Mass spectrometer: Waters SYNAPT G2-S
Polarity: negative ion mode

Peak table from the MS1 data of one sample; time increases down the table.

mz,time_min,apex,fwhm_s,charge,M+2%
435.119,3.54,2.2e2,56,-,-
297.040,3.60,1.3e3,32,-,-
411.195,3.60,1.3e3,28,-,-
377.139,3.60,8.9e2,28,-,-
495.176,3.60,6.1e2,45,-,-
376.165,3.60,5.0e2,68,-,-
258.132,3.60,4.7e2,28,-,-
481.089,3.60,4.0e2,32,-,-
275.048,3.68,9.3e2,20,-,-
297.166,3.68,4.1e2,16,-,-
318.133,3.68,3.8e2,20,-,-
431.148,3.68,3.2e2,33,-,-
308.092,3.68,2.2e2,25,-,-
150.915,3.68,2.1e2,33,-,-
368.076,3.74,8.2e2,20,-,-
385.138,3.74,7.8e2,28,-,-
392.177,3.74,7.4e2,16,-,-
414.157,3.74,5.4e2,32,-,-
483.139,3.74,5.2e2,40,-,-
150.056,3.74,3.0e2,43,-,-
391.188,3.74,2.8e2,28,-,-
239.127,3.82,9.1e2,16,-,-
549.109,3.82,8.6e2,45,-,-
407.184,3.82,7.5e2,32,-,-
617.094,3.82,3.9e2,36,-,-
285.167,3.82,3.6e2,32,-,-
371.164,3.82,3.1e2,33,-,-
305.099,3.82,2.8e2,28,-,-
175.958,3.82,2.8e2,28,-,-
291.083,3.82,2.8e2,48,-,-
119.050,3.87,1.1e3,20,-,-
289.127,3.87,1.0e3,16,-,-
229.143,3.87,9.1e2,25,-,-
263.088,3.87,8.4e2,36,-,-
393.207,3.87,7.1e2,40,-,-
197.116,3.87,3.6e2,23,-,-
161.925,3.87,2.1e2,49,-,-
149.060,3.93,1.1e3,45,-,-
427.114,3.93,1.1e3,20,-,-
384.929,3.93,5.0e2,71,-,-
495.102,3.93,4.6e2,23,-,-
254.915,3.93,4.1e2,32,-,-
241.106,4.01,1.2e3,51,-,-
479.108,4.01,1.1e3,16,-,-
541.255,4.01,1.0e3,12,-,-
473.121,4.01,1.0e3,23,-,-
482.126,4.01,7.3e2,45,-,-
269.136,4.01,7.2e2,65,-,-
193.085,4.01,6.4e2,15,-,-
459.176,4.01,1.9e2,35,-,-
423.195,4.07,1.3e3,23,-,-
217.143,4.07,8.1e2,16,-,-
441.130,4.07,7.6e2,45,-,-
347.181,4.07,7.2e2,12,-,-
378.912,4.07,4.2e2,68,-,-
473.176,4.07,3.2e2,56,-,-
497.189,4.07,2.7e2,28,-,-
149.908,4.07,2.6e2,43,-,-
309.128,4.15,1.1e3,16,-,-
242.995,4.15,9.5e2,32,-,-
355.154,4.15,6.7e2,28,-,-
473.093,4.15,2.7e2,64,-,-
297.039,4.20,1.3e3,15,-,-
554.120,4.20,6.1e2,16,-,-
397.853,4.20,3.0e2,71,-,-
304.912,4.20,2.7e2,23,-,-
457.198,4.28,2.5e2,36,-,-
164.927,4.28,2.2e2,43,-,-
179.070,4.34,1.2e3,20,-,-
607.225,4.34,2.5e2,40,-,-
411.196,4.40,9.4e2,23,-,-
334.129,4.40,5.3e2,77,-,-
339.862,4.40,4.9e2,173,-,-
117.928,4.40,4.3e2,101,-,-
377.175,4.48,7.0e2,23,-,-
475.209,4.48,4.0e2,28,-,-
497.145,4.54,5.8e2,28,-,-
339.139,4.54,4.9e2,28,-,-
253.142,4.54,2.9e2,40,-,-
157.012,4.54,2.7e2,56,-,-
351.212,4.62,8.4e2,16,-,-
249.112,4.62,4.2e2,56,-,-
425.138,4.67,1.2e3,25,-,-
387.195,4.67,9.2e2,15,-,-
441.167,4.67,7.6e2,16,-,-
285.077,4.67,5.9e2,16,-,-
285.168,4.67,4.5e2,33,-,-
430.209,4.67,4.3e2,84,-,-
206.972,4.67,2.6e2,127,-,-
563.119,4.75,1.2e3,15,-,-
616.268,4.75,1.1e3,20,-,-
631.106,4.75,8.9e2,32,-,-
240.900,4.75,3.7e2,20,-,-
201.111,4.81,9.7e2,12,-,-
317.120,4.81,9.0e2,40,-,-
325.088,4.81,6.2e2,31,-,-
333.187,4.81,4.1e2,33,-,-
304.910,4.81,3.9e2,68,-,-
393.206,4.81,2.0e2,20,-,-
367.131,4.87,1.1e3,20,-,-
485.064,4.87,9.6e2,28,-,-
431.185,4.87,8.4e2,20,-,-
405.106,4.87,6.3e2,28,-,-
186.928,4.87,5.0e2,164,-,-
384.930,4.95,6.8e2,72,-,-
254.914,4.95,3.8e2,52,-,-
376.165,4.95,3.6e2,35,-,-
297.897,4.95,3.3e2,63,-,-
365.882,4.95,3.2e2,43,-,-
446.897,4.95,2.3e2,63,-,-
161.925,4.95,2.2e2,68,-,-
195.912,5.00,1.1e3,84,-,-
283.115,5.00,9.1e2,36,-,-
397.852,5.00,5.0e2,56,-,-
149.907,5.00,3.1e2,68,-,-
588.883,5.00,2.8e2,72,-,-
315.176,5.00,2.8e2,28,-,-
146.937,5.00,2.7e2,25,-,-
185.883,5.00,1.9e2,40,-,-
384.925,5.08,3.5e2,28,-,-
107.050,5.08,3.2e2,84,-,-
295.113,5.08,3.2e2,96,-,-
465.839,5.08,2.8e2,44,-,-
465.125,5.08,2.4e2,35,-,-
479.104,5.08,2.3e2,16,-,-
114.989,5.08,1.9e2,33,-,-
229.015,5.14,8.2e2,12,-,-
146.960,5.14,8.2e2,84,-,-
378.912,5.14,6.6e2,59,-,-
317.876,5.14,4.4e2,79,-,-
339.013,5.14,3.5e2,24,-,-
163.941,5.14,2.1e2,31,-,-
112.051,5.14,1.6e2,36,-,-
341.153,5.22,1.3e3,12,-,-
387.196,5.22,1.2e3,24,-,-
403.154,5.22,7.5e2,16,-,-
413.211,5.22,6.2e2,23,-,-
310.927,5.22,6.1e2,63,-,-
393.074,5.22,3.8e2,31,-,-
322.909,5.22,3.4e2,20,-,-
329.868,5.22,3.1e2,59,-,-
186.938,5.22,2.4e2,43,-,-
154.947,5.22,1.6e2,24,-,-
101.941,5.28,1.0e3,172,-,-
151.923,5.28,9.4e2,180,-,-
452.916,5.28,5.3e2,28,-,-
520.899,5.28,3.2e2,56,-,-
635.045,5.28,3.2e2,28,-,-
306.914,5.28,2.0e2,36,-,-
289.882,5.33,9.5e2,88,-,-
385.106,5.33,7.8e2,20,-,-
407.843,5.33,4.2e2,72,-,-
375.873,5.33,4.0e2,44,-,-
190.927,5.33,3.2e2,104,-,-
415.190,5.33,3.1e2,23,-,-
328.900,5.33,2.2e2,28,-,-
323.853,5.33,1.3e2,20,-,-
273.886,5.33,1.2e2,28,-,-
316.943,5.41,1.3e3,72,-,-
242.941,5.41,1.0e3,92,-,-
237.906,5.41,2.8e2,23,-,-
238.930,5.41,2.0e2,20,-,-
427.152,5.47,1.3e3,28,-,-
180.972,5.47,1.1e3,76,-,-
385.164,5.47,8.1e2,25,-,-
207.101,5.47,7.2e2,12,-,-
254.923,5.47,6.4e2,25,-,-
205.085,5.47,6.0e2,13,-,-
371.896,5.47,3.0e2,43,-,-
475.828,5.47,2.9e2,61,-,-
352.848,5.47,2.4e2,61,-,-
143.935,5.47,2.4e2,69,-,-
396.996,5.47,2.3e2,68,-,-
180.911,5.47,2.0e2,40,-,-
357.147,5.47,1.4e2,33,-,-
253.104,5.55,1.1e3,45,-,-
217.016,5.55,7.7e2,12,-,-
274.109,5.55,5.7e2,16,-,-
452.913,5.55,5.4e2,61,-,-
194.904,5.55,4.0e2,164,-,-
158.978,5.55,2.9e2,48,-,-
274.882,5.55,2.8e2,68,-,-
211.906,5.55,2.5e2,64,-,-
271.872,5.55,2.4e2,63,-,-
365.878,5.55,2.1e2,28,-,-
451.115,5.61,9.5e2,16,-,-
383.129,5.61,7.4e2,13,-,-
243.877,5.61,6.5e2,97,-,-
219.063,5.61,6.5e2,28,-,-
171.101,5.61,2.9e2,20,-,-
230.012,5.61,2.3e2,33,-,-
471.176,5.69,1.1e3,20,-,-
150.914,5.69,2.6e2,68,-,-
385.105,5.74,1.2e3,16,-,-
327.104,5.74,8.8e2,20,-,-
289.064,5.74,5.8e2,53,-,-
263.100,5.74,5.3e2,44,-,-
349.196,5.74,4.8e2,33,-,-
423.121,5.74,3.7e2,36,-,-
114.933,5.74,1.8e2,48,-,-
207.929,5.80,5.3e2,23,-,-
167.918,5.88,3.2e2,84,-,-
285.130,5.94,8.5e2,33,-,-
453.129,5.94,7.6e2,80,-,-
445.163,5.94,7.5e2,32,-,-
238.577,5.94,3.6e2,25,-,-
507.139,6.02,1.2e3,17,-,-
529.284,6.02,8.1e2,37,-,-
415.188,6.02,6.7e2,28,-,-
479.148,6.02,4.3e2,28,-,-
435.122,6.02,4.2e2,23,-,-
336.145,6.08,9.2e2,17,-,-
279.118,6.08,8.9e2,50,-,-
361.144,6.08,8.5e2,28,-,-
335.165,6.08,8.0e2,25,-,-
429.131,6.08,5.9e2,28,-,-
485.192,6.08,5.5e2,48,-,-
373.181,6.16,1.2e3,65,-,-
425.137,6.16,9.2e2,24,-,-
404.194,6.16,4.7e2,33,-,-
473.192,6.21,1.0e3,17,-,-
360.179,6.21,6.7e2,33,-,-
459.176,6.21,4.2e2,40,-,-
476.213,6.21,3.2e2,32,-,-
381.133,6.27,1.3e3,20,-,-
233.078,6.27,1.1e3,24,-,-
521.228,6.27,1.1e3,24,-,-
423.158,6.35,1.3e3,20,-,-
538.225,6.35,1.1e3,29,-,-
386.147,6.35,8.5e2,29,-,-
407.088,6.35,7.2e2,20,-,-
501.224,6.35,7.1e2,74,-,-
515.239,6.35,4.0e2,36,-,-
257.173,6.41,1.3e3,25,-,-
475.209,6.41,1.0e3,57,-,-
471.213,6.41,9.9e2,69,-,-
535.302,6.41,8.1e2,29,-,-
401.175,6.41,7.5e2,49,-,-
357.149,6.41,7.4e2,29,-,-
491.203,6.41,6.7e2,69,-,-
295.151,6.41,5.9e2,70,-,-
373.253,6.41,5.3e2,40,-,-
145.062,6.41,4.6e2,37,-,-
385.218,6.41,4.4e2,74,-,-
385.181,6.49,1.2e3,32,-,-
469.161,6.49,1.0e3,45,-,-
131.035,6.49,8.9e2,52,-,-
523.208,6.49,8.2e2,32,-,-
297.167,6.49,7.3e2,72,-,-
367.168,6.49,6.3e2,22,-,-
517.257,6.49,4.1e2,29,-,-
348.183,6.49,4.0e2,29,-,-
417.167,6.55,1.3e3,29,-,-
496.264,6.55,1.2e3,40,-,-
247.093,6.55,1.0e3,25,-,-
327.212,6.55,1.0e3,29,-,-
387.232,6.63,1.2e3,29,-,-
371.239,6.63,9.5e2,24,-,-
414.178,6.63,8.5e2,37,-,-
279.610,6.63,4.4e2,29,-,-
531.209,6.69,1.2e3,36,-,-
315.177,6.69,9.7e2,52,-,-
232.058,6.75,7.7e2,33,-,-
283.187,6.75,7.1e2,57,-,-
114.027,6.75,5.2e2,45,-,-
343.207,6.75,4.3e2,65,-,-
519.306,6.83,1.3e3,40,-,-
453.242,6.83,8.2e2,17,-,-
485.266,6.83,6.4e2,57,-,-
553.251,6.83,6.3e2,24,-,-
513.224,6.83,4.7e2,49,-,-
302.139,6.89,1.3e3,17,-,-
499.244,6.89,8.2e2,57,-,-
353.194,6.89,8.1e2,45,-,-
157.013,6.89,5.9e2,72,-,-
285.167,6.89,5.9e2,105,-,-
555.267,6.89,5.2e2,49,-,-
311.182,6.89,4.8e2,52,-,-
429.241,6.89,4.8e2,45,-,-
363.197,6.97,1.3e3,32,-,-
402.188,6.97,1.1e3,29,-,-
493.234,6.97,9.6e2,37,-,-
401.210,6.97,8.7e2,61,-,-
584.222,6.97,7.2e2,44,-,-
477.262,6.97,6.5e2,25,-,-
357.150,6.97,6.4e2,25,-,-
453.204,6.97,5.8e2,29,-,-
501.261,6.97,5.2e2,44,-,-
451.225,6.97,3.9e2,45,-,-
176.027,7.03,1.2e3,54,-,-
551.238,7.03,1.1e3,17,-,-
517.290,7.03,9.6e2,28,-,-
369.222,7.03,9.1e2,72,-,-
442.250,7.03,8.1e2,20,-,-
455.256,7.03,7.5e2,41,-,-
341.192,7.03,7.3e2,53,-,-
503.276,7.03,6.5e2,40,-,-
441.240,7.03,6.5e2,65,-,-
427.225,7.03,6.4e2,72,-,-
313.197,7.03,5.6e2,32,-,-
239.072,7.03,5.0e2,17,-,-
439.225,7.03,4.9e2,57,-,-
487.281,7.03,4.3e2,49,-,-
183.138,7.11,1.1e3,28,-,-
510.234,7.11,7.1e2,24,-,-
513.247,7.11,4.9e2,42,-,-
225.057,7.17,1.1e3,45,-,-
277.140,7.17,8.9e2,25,-,-
457.235,7.17,7.8e2,40,-,-
503.312,7.17,5.4e2,40,-,-
239.083,7.22,1.3e3,20,-,-
489.204,7.22,1.2e3,28,-,-
433.235,7.22,9.4e2,24,-,-
481.159,7.22,6.4e2,49,-,-
393.185,7.22,6.1e2,40,-,-
395.163,7.22,4.1e2,32,-,-
195.137,7.22,4.0e2,24,-,-
531.306,7.22,3.5e2,25,-,-
515.312,7.22,2.6e2,28,-,-
243.158,7.30,1.3e3,13,-,-
185.117,7.30,8.9e2,33,-,-
513.300,7.30,4.3e2,33,-,-
469.235,7.36,1.0e3,17,-,-
459.250,7.36,9.3e2,32,-,-
351.158,7.36,8.4e2,33,-,-
427.150,7.36,8.1e2,20,-,-
523.243,7.36,6.8e2,35,-,-
415.225,7.36,6.2e2,25,-,-
321.164,7.36,4.7e2,20,-,-
457.273,7.36,4.5e2,25,-,-
471.107,7.36,3.9e2,32,-,-
505.327,7.36,3.5e2,20,-,-
337.196,7.36,3.0e2,25,-,-
525.261,7.36,2.2e2,36,-,-
209.153,7.44,1.3e3,25,-,-
611.368,7.44,1.1e3,23,1,-
415.152,7.44,9.8e2,28,-,-
467.218,7.44,7.8e2,28,-,-
291.156,7.44,7.3e2,23,-,-
267.156,7.44,5.3e2,45,-,-
307.150,7.44,4.9e2,28,-,-
494.237,7.44,3.9e2,40,-,-
200.879,7.44,1.5e2,36,-,-
369.186,7.50,1.0e3,20,-,-
463.185,7.50,9.9e2,23,-,-
371.202,7.50,8.4e2,20,-,-
389.262,7.50,6.6e2,25,-,-
496.254,7.50,5.3e2,48,-,-
269.172,7.50,5.3e2,32,-,-
279.156,7.50,5.0e2,48,-,-
373.159,7.50,2.5e2,32,-,-
377.227,7.50,1.9e2,25,-,-
593.354,7.58,5.9e2,23,-,-
351.174,7.58,2.5e2,28,-,-
469.272,7.64,7.3e2,61,1,-
268.866,7.64,3.3e2,33,-,-
425.246,7.69,1.2e3,20,-,-
381.222,7.69,1.1e3,23,-,-
473.266,7.69,6.4e2,20,-,-
361.160,7.69,6.2e2,32,-,-
397.179,7.69,5.0e2,20,-,-
183.011,7.69,3.8e2,25,-,-
283.189,7.69,2.3e2,25,-,-
383.200,7.77,8.3e2,15,-,-
379.207,7.77,5.6e2,23,-,-
281.134,7.77,5.3e2,33,-,-
373.215,7.77,4.8e2,25,-,-
223.168,7.77,3.4e2,20,-,-
461.152,7.77,2.8e2,20,-,-
307.190,7.83,3.7e2,28,-,-
323.183,7.83,3.6e2,36,-,-
485.306,7.83,2.7e2,25,-,-
337.180,7.83,2.1e2,33,-,-
441.245,7.91,1.3e3,16,-,-
375.232,7.91,5.6e2,20,-,-
483.285,7.91,4.6e2,45,-,-
319.189,7.91,3.9e2,13,-,-
174.863,7.91,3.7e2,79,-,-
465.093,7.91,3.4e2,16,-,-
184.915,7.97,3.1e2,28,-,-
166.910,8.05,2.1e2,100,-,-
387.232,8.05,1.9e2,20,-,-
485.269,8.10,7.2e2,20,-,-
453.223,8.10,6.5e2,16,-,-
326.900,8.10,4.7e2,24,-,-
194.923,8.10,2.8e2,56,-,-
330.876,8.16,1.6e2,72,-,-
584.223,8.16,1.5e2,44,-,-
102.949,8.24,4.0e2,59,-,-
118.932,8.24,3.4e2,44,-,-
489.269,8.24,1.7e2,52,-,-
478.838,8.24,1.5e2,28,-,-
171.946,8.24,1.2e2,28,-,-
411.229,8.30,6.6e2,23,-,-
395.243,8.30,5.3e2,20,-,-
295.132,8.30,4.9e2,20,-,-
275.024,8.30,1.8e2,20,-,-
395.236,8.38,3.8e2,81,-,-
271.225,8.43,9.0e2,48,-,-
240.909,8.43,3.7e2,99,-,-
